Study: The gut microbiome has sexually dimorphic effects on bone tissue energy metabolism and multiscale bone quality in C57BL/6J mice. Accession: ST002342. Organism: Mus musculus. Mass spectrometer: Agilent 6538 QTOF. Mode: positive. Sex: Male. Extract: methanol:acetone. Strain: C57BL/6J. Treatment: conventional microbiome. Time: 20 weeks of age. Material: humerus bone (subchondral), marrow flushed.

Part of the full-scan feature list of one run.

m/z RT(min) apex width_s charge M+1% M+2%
452.158 6.09 5.7e3 20 - - -
1009.565 6.09 5.0e3 7 - - -
124.241 6.09 3.7e3 16 - - -
822.556 6.09 3.6e3 7 - - -
124.280 6.11 3.4e3 11 - - -
124.303 6.11 3.3e3 16 - - -
124.229 6.13 4.0e3 53 - - -
772.609 6.13 3.6e3 5 - - -
121.086 6.13 3.5e3 49 - - -
730.529 6.15 5.3e3 7 - - -
126.965 6.18 8.3e3 7 - - -
572.283 6.18 2.4e3 16 - - -
814.546 6.18 2.2e3 10 - - -
524.289 6.20 3.7e3 22 - - -
114.051 6.20 2.2e3 8 - - -
199.985 6.20 2.2e3 14 - - -
139.117 6.22 5.7e3 41 - - -
706.534 6.22 5.4e3 8 - - -
124.191 6.22 4.9e3 33 - - -
299.121 6.22 3.4e3 15 - - -
124.380 6.22 2.3e3 5 - - -
174.143 6.25 8.5e3 26 - - -
256.127 6.25 2.6e3 7 - - -
124.435 6.25 2.3e3 16 - - -
571.277 6.27 4.3e3 22 - - -
592.256 6.27 3.8e3 23 - - -
124.318 6.27 3.0e3 16 - - -
125.134 6.27 2.7e3 65 - - -
156.074 6.27 2.4e3 15 - - -
124.183 6.29 5.5e3 16 - - -
535.811 6.29 5.3e3 7 - - -
124.198 6.29 4.4e3 18 - - -
124.241 6.29 4.1e3 10 - - -
548.288 6.29 4.0e3 29 - - -
522.276 6.29 2.6e3 16 - - -
187.140 6.29 2.4e3 8 - - -
122.141 6.29 2.0e3 12 - - -
124.559 6.29 1.5e3 12 - - -
124.210 6.31 4.0e3 12 - - -
254.144 6.31 3.0e3 20 - - -
245.182 6.31 2.9e3 12 - - -
124.388 6.31 2.6e3 23 - - -
124.202 6.34 4.5e3 35 - - -
147.108 6.34 2.3e3 11 - - -
141.134 6.38 2.5e3 12 - - -
126.124 6.38 1.9e3 15 - - -
217.103 6.40 4.6e3 48 - - -
240.127 6.40 4.3e3 44 - - -
136.074 6.40 4.3e3 48 - - -
123.154 6.40 2.3e3 31 - - -
498.270 6.43 2.2e3 14 - - -
123.054 6.43 2.0e3 8 - - -
643.279 6.45 2.4e3 15 - - -
603.292 6.45 2.0e3 5 - - -
252.075 6.47 6.8e3 10 - - -
113.935 6.47 4.7e3 37 - - -
173.126 6.47 2.5e3 14 - - -
568.289 6.52 7.6e3 7 2 72 -
147.087 6.52 6.9e3 251 - - -
557.825 6.52 6.8e3 8 2 40 -
132.075 6.52 5.8e3 135 - - -
188.031 6.52 2.8e3 10 - - -
583.318 6.52 2.2e3 5 - - -
166.047 6.54 5.4e3 16 - - -
217.097 6.54 4.4e3 15 - - -
225.985 6.54 2.6e3 11 - - -
279.927 6.54 2.5e3 14 - - -
124.280 6.54 2.5e3 8 - - -
146.014 6.56 2.8e3 16 - - -
103.053 6.56 2.3e3 15 - - -
623.308 6.56 2.1e3 19 - - -
813.673 6.59 7.7e3 8 1 59 -
811.661 6.59 6.5e3 7 - - -
139.121 6.59 5.3e3 31 - - -
298.118 6.59 4.9e3 8 - - -
195.053 6.59 3.5e3 10 - - -
208.112 6.59 2.9e3 33 - - -
312.132 6.61 7.8e3 10 - - -
268.143 6.61 7.2e3 10 - - -
137.962 6.61 7.1e3 212 - - -
596.351 6.61 5.4e3 7 - - -
254.128 6.61 5.1e3 11 - - -
110.005 6.61 4.0e3 23 - - -
247.048 6.61 2.9e3 7 - - -
226.152 6.61 2.7e3 35 - - -
111.943 6.63 7.3e3 14 - - -
241.147 6.63 4.2e3 11 - - -
300.169 6.63 3.6e3 8 - - -
124.210 6.63 2.6e3 14 - - -
331.996 6.63 2.3e3 14 - - -
126.965 6.65 9.4e3 12 - - -
126.023 6.65 4.7e3 18 - - -
192.054 6.68 4.7e3 10 - - -
314.150 6.68 4.7e3 11 - - -
381.121 6.68 2.8e3 8 - - -
185.095 6.68 2.7e3 12 - - -
309.104 6.70 4.9e3 11 - - -
324.072 6.70 4.6e3 11 - - -
149.021 6.70 3.8e3 10 - - -
110.941 6.70 3.1e3 33 - - -
225.128 6.70 1.9e3 10 - - -
579.838 6.72 6.3e3 7 - - -
264.109 6.72 3.2e3 5 - - -
606.372 6.72 3.0e3 5 - - -
125.014 6.72 3.0e3 12 - - -
124.264 6.72 2.4e3 8 - - -
139.100 6.74 4.2e3 10 - - -
107.965 6.74 3.2e3 38 - - -
305.154 6.74 2.5e3 10 - - -
114.088 6.74 2.4e3 10 - - -
298.076 6.77 9.1e3 10 - - -
102.951 6.77 7.2e3 110 - - -
232.106 6.77 4.7e3 11 - - -
244.072 6.77 4.2e3 10 - - -
111.940 6.79 9.2e3 108 - - -
318.108 6.79 2.7e3 7 - - -
580.348 6.81 9.5e3 10 - - -
129.098 6.81 3.8e3 48 - - -
112.954 6.81 3.6e3 16 - - -
202.096 6.81 2.7e3 10 - - -
658.228 6.90 8.0e3 7 - - -
120.968 6.90 4.1e3 27 - - -
531.240 6.90 3.8e3 5 - - -
622.249 6.93 9.0e3 7 - - -
312.630 6.93 6.7e3 5 - - -
648.273 6.93 5.5e3 5 - - -
275.043 6.93 5.4e3 7 - - -
383.161 6.93 5.3e3 5 - - -
660.228 6.93 4.9e3 7 - - -
658.299 6.93 4.2e3 5 - - -
124.998 6.95 3.5e3 11 - - -
280.649 6.97 8.8e3 7 - - -
291.644 6.97 8.0e3 5 - - -
560.300 6.97 5.2e3 5 - - -
510.352 6.99 8.0e3 5 - - -
139.117 6.99 3.8e3 16 - - -
596.257 7.02 8.2e3 7 - - -
239.234 7.02 7.4e3 5 - - -
558.285 7.02 6.1e3 5 - - -
237.987 7.02 5.9e3 12 - - -
316.021 7.02 5.1e3 7 - - -
515.306 7.04 9.3e3 5 - - -
112.987 7.04 3.8e3 7 - - -
113.935 7.06 4.0e3 11 - - -
510.383 7.09 8.7e3 7 - - -
530.351 7.11 7.1e3 7 - - -
490.283 7.11 7.0e3 7 - - -
121.086 7.11 2.8e3 121 - - -
133.036 7.15 8.7e3 27 - - -
176.113 7.15 6.2e3 25 - - -
110.005 7.15 3.3e3 97 - - -
139.121 7.18 5.3e3 25 - - -
288.014 7.18 4.6e3 14 - - -
115.960 7.20 6.3e3 79 - - -
186.100 7.20 3.9e3 14 - - -
230.092 7.20 3.8e3 8 - - -
133.964 7.20 2.6e3 22 - - -
126.961 7.22 8.9e3 22 - - -
162.123 7.22 3.2e3 93 - - -
139.047 7.22 2.4e3 14 - - -
384.114 7.24 6.4e3 12 - - -
161.088 7.24 2.5e3 18 - - -
550.253 7.27 4.5e3 16 2 51 -
334.115 7.29 5.3e3 11 - - -
238.997 7.29 2.8e3 8 - - -
112.083 7.29 2.6e3 37 - - -
648.352 7.31 7.9e3 7 2 63 -
124.160 7.31 2.8e3 93 - - -
100.928 7.31 2.8e3 11 - - -
157.075 7.31 2.6e3 44 - - -
185.058 7.34 5.0e3 11 - - -
439.900 7.34 3.4e3 7 - - -
116.970 7.34 1.8e3 8 - - -
184.070 7.36 2.2e3 10 - - -
200.034 7.38 3.4e3 23 - - -
185.053 7.40 6.0e3 15 - - -
212.140 7.40 4.0e3 67 - - -
220.860 7.40 2.5e3 18 - - -
197.133 7.40 2.1e3 14 - - -
148.110 7.43 4.2e3 80 - - -
136.074 7.43 3.4e3 52 - - -
120.097 7.43 3.0e3 23 - - -
230.092 7.43 2.8e3 11 - - -
285.089 7.45 3.8e3 52 - - -
112.046 7.45 2.3e3 10 - - -
357.241 7.45 2.0e3 30 - - -
212.100 7.47 7.9e3 49 - - -
166.092 7.47 4.1e3 44 - - -
109.987 7.47 3.2e3 174 - - -
123.054 7.47 2.9e3 177 - - -
150.097 7.47 2.6e3 40 - - -
248.049 7.47 2.1e3 16 - - -
126.101 7.49 9.0e3 49 - - -
242.126 7.49 5.5e3 49 - - -
153.060 7.52 8.4e3 54 - - -
227.111 7.52 5.3e3 56 - - -
670.869 7.52 3.6e3 5 - - -
454.572 7.52 3.4e3 5 - - -
110.129 7.52 2.3e3 45 - - -
125.068 7.54 3.9e3 49 - - -
111.051 7.54 2.9e3 31 - - -
263.104 7.54 2.7e3 31 - - -
126.961 7.56 7.9e3 86 - - -
204.884 7.56 5.8e3 108 - - -
167.152 7.56 2.9e3 33 - - -
142.974 7.58 4.1e3 309 - - -
122.068 7.58 2.5e3 41 - - -
122.080 7.58 2.5e3 30 - - -
331.020 7.58 2.1e3 18 - - -
101.990 7.58 1.8e3 20 - - -
185.058 7.61 5.9e3 26 - - -
191.072 7.61 5.7e3 56 - - -
114.955 7.61 5.2e3 200 - - -
125.984 7.61 4.0e3 80 - - -
221.874 7.61 1.6e3 19 - - -
120.968 7.63 5.4e3 48 - - -
112.072 7.63 2.6e3 25 - - -
123.154 7.63 1.8e3 18 - - -
141.953 7.65 6.0e3 210 - - -
305.154 7.68 2.4e3 25 - - -
692.378 7.70 4.3e3 8 - - -
139.121 7.70 3.4e3 59 - - -
197.133 7.70 2.2e3 18 - - -
115.956 7.72 5.2e3 60 - - -
469.252 7.72 4.1e3 7 3 78 -
536.238 7.72 3.2e3 15 2 67 -
230.884 7.74 7.4e3 168 - - -
129.098 7.74 5.3e3 63 - - -
189.154 7.77 6.8e3 22 - - -
116.970 7.77 1.7e3 7 - - -
120.097 7.79 2.5e3 23 - - -
226.152 7.79 1.8e3 31 - - -
201.883 7.79 1.6e3 10 - - -
100.928 7.81 3.7e3 117 - - -
152.076 7.83 1.9e3 10 - - -
305.148 7.83 1.7e3 15 - - -
217.103 7.86 5.0e3 146 - - -
110.974 7.86 1.9e3 18 - - -
113.935 7.90 3.8e3 53 - - -
140.915 7.90 3.1e3 76 - - -
130.998 7.90 2.3e3 5 - - -
136.906 7.90 2.3e3 27 - - -
714.394 7.90 2.0e3 5 - - -
322.946 7.90 1.9e3 16 - - -
114.914 7.93 4.9e3 94 - - -
120.933 7.95 7.8e3 35 - - -
245.013 7.95 5.4e3 35 - - -
223.030 7.95 4.2e3 34 - - -
124.191 7.95 1.4e3 15 - - -
220.854 7.97 2.5e3 30 - - -
104.954 7.99 2.0e3 16 - - -
230.884 8.02 7.4e3 168 - - -
102.923 8.02 3.5e3 33 - - -
254.965 8.02 3.1e3 27 - - -
159.965 8.02 1.6e3 14 - - -
120.903 8.04 3.1e3 18 - - -
102.937 8.04 2.4e3 14 - - -
132.099 8.08 4.2e3 79 - - -
120.907 8.08 2.6e3 8 - - -
230.092 8.08 2.4e3 12 - - -
123.154 8.08 1.8e3 174 - - -
120.964 8.11 6.1e3 65 - - -
153.064 8.11 3.7e3 29 - - -
665.296 8.13 3.3e3 5 2 106 -
205.905 8.13 2.6e3 112 - - -
295.188 8.15 1.8e3 15 - - -
532.170 8.18 8.7e3 11 1 33 -
162.916 8.18 3.7e3 119 - - -
574.124 8.18 1.7e3 23 - - -
124.222 8.18 1.4e3 8 - - -
110.941 8.20 4.7e3 148 - - -
115.975 8.22 6.4e3 159 - - -
305.154 8.22 2.5e3 18 - - -
116.970 8.22 1.9e3 61 - - -
186.105 8.22 1.8e3 18 - - -
136.069 8.24 3.2e3 40 - - -
124.276 8.24 1.2e3 12 - - -
124.256 8.24 1.2e3 11 - - -
185.095 8.27 1.6e3 18 - - -
143.995 8.31 5.3e3 108 - - -
120.907 8.31 2.7e3 53 - - -
197.886 8.31 1.6e3 11 - - -
120.968 8.33 5.3e3 19 - - -
159.965 8.33 1.7e3 16 - - -
124.191 8.33 1.3e3 15 - - -
124.210 8.33 1.1e3 11 - - -
231.905 8.36 4.0e3 117 - - -
124.163 8.36 2.1e3 20 - - -
113.939 8.38 3.6e3 8 - - -
146.064 8.38 1.6e3 10 - - -
152.055 8.40 2.4e3 23 - - -
527.951 8.42 3.4e3 5 - - -
112.046 8.42 3.1e3 26 - - -
201.883 8.42 2.6e3 76 - - -
101.990 8.42 1.8e3 489 - - -
144.923 8.42 1.4e3 12 - - -
112.072 8.42 1.4e3 14 - - -
220.860 8.45 2.6e3 37 - - -
124.225 8.45 1.2e3 14 - - -
124.287 8.45 1.2e3 23 - - -
116.947 8.47 2.4e3 18 - - -
167.152 8.47 2.2e3 53 - - -
125.068 8.49 2.0e3 20 - - -
126.089 8.49 1.7e3 27 - - -
124.183 8.49 1.4e3 11 - - -
113.935 8.52 3.9e3 11 - - -
295.147 8.54 1.5e3 15 - - -
305.154 8.56 1.9e3 18 - - -
197.891 8.56 1.9e3 20 - - -
186.105 8.56 1.6e3 8 - - -
107.070 8.56 1.6e3 16 - - -
149.935 8.58 1.9e3 23 - - -
542.627 8.61 3.4e3 7 3 61 -
139.121 8.63 2.6e3 8 - - -
100.939 8.63 2.0e3 16 - - -
124.264 8.63 1.3e3 12 - - -
115.956 8.65 5.0e3 98 - - -
139.100 8.65 3.3e3 22 - - -
139.117 8.65 3.1e3 29 - - -
591.325 8.65 1.5e3 12 - - -
244.072 8.67 2.3e3 19 - - -
148.093 8.67 1.8e3 23 - - -
198.121 8.70 2.4e3 26 - - -
111.965 8.70 1.6e3 14 - - -
288.918 8.70 1.5e3 10 - - -
641.041 8.74 1.7e3 11 3 134 -
232.886 8.74 1.3e3 14 - - -
124.260 8.74 1.3e3 12 - - -
557.299 8.77 3.4e3 7 - - -
136.057 8.79 5.2e3 53 - - -
120.968 8.79 5.0e3 18 - - -
159.965 8.79 2.0e3 25 - - -
124.183 8.79 1.6e3 15 - - -
167.152 8.79 1.5e3 18 - - -
158.946 8.79 1.4e3 7 - - -
124.191 8.79 1.3e3 31 - - -
124.229 8.79 1.3e3 14 - - -
102.937 8.81 2.4e3 61 - - -
262.918 8.81 1.9e3 33 - - -
123.962 8.83 6.6e3 259 - - -
246.857 8.83 2.3e3 90 - - -
153.060 8.83 1.6e3 22 - - -
172.856 8.90 2.1e3 34 - - -
124.202 8.90 1.3e3 10 - - -
112.954 8.92 9.3e3 147 - - -
120.964 8.92 5.5e3 15 - - -
571.976 8.92 2.6e3 7 - - -
608.017 8.92 2.4e3 18 3 136 -
248.893 8.92 2.0e3 82 - - -
158.946 8.92 1.8e3 20 - - -
256.902 8.92 1.5e3 16 - - -
197.891 8.92 1.3e3 23 - - -
124.291 8.92 1.1e3 25 - - -
116.947 8.97 2.0e3 53 - - -
158.959 8.97 1.6e3 12 - - -
128.948 8.99 2.6e3 84 - - -
186.105 8.99 2.2e3 20 - - -
608.686 9.02 1.8e3 12 - - -
213.881 9.02 1.6e3 18 - - -
349.098 9.02 1.1e3 14 - - -
107.947 9.04 6.6e3 233 - - -
230.092 9.04 2.4e3 74 - - -
172.861 9.04 1.5e3 5 - - -
127.028 9.06 2.7e3 35 - - -
110.974 9.06 2.4e3 29 - - -
204.884 9.08 2.8e3 57 - - -
305.148 9.08 2.3e3 10 - - -
126.089 9.08 1.3e3 16 - - -
186.100 9.11 4.2e3 26 - - -
124.330 9.11 9.4e2 11 - - -
140.915 9.13 2.2e3 25 - - -
130.155 9.13 1.4e3 31 - - -
586.649 9.15 2.8e3 7 - - -
134.891 9.15 2.0e3 30 - - -
124.163 9.15 1.8e3 27 - - -
295.147 9.15 1.5e3 15 - - -
130.998 9.17 1.8e3 49 - - -
175.915 9.17 1.7e3 19 - - -
143.995 9.20 4.5e3 45 - - -
166.133 9.20 2.7e3 8 - - -
111.965 9.20 1.5e3 25 - - -
296.062 9.22 2.3e3 7 - - -
125.960 9.22 1.8e3 23 - - -
221.015 9.24 7.2e3 8 - - -
111.510 9.24 3.9e3 8 - - -
124.998 9.24 3.0e3 11 - - -
342.058 9.24 2.3e3 7 - - -
112.046 9.24 1.4e3 12 - - -
184.070 9.26 6.9e3 11 - - -
128.960 9.26 3.0e3 57 - - -
601.662 9.26 2.7e3 5 - - -
112.987 9.26 2.3e3 14 - - -
126.961 9.29 4.8e3 33 - - -
126.997 9.31 1.4e3 34 - - -
148.093 9.33 1.7e3 63 - - -
167.152 9.33 1.4e3 15 - - -
124.183 9.33 1.3e3 11 - - -
285.276 9.33 1.3e3 11 - - -
124.237 9.33 1.1e3 10 - - -
226.152 9.36 2.6e3 89 - - -
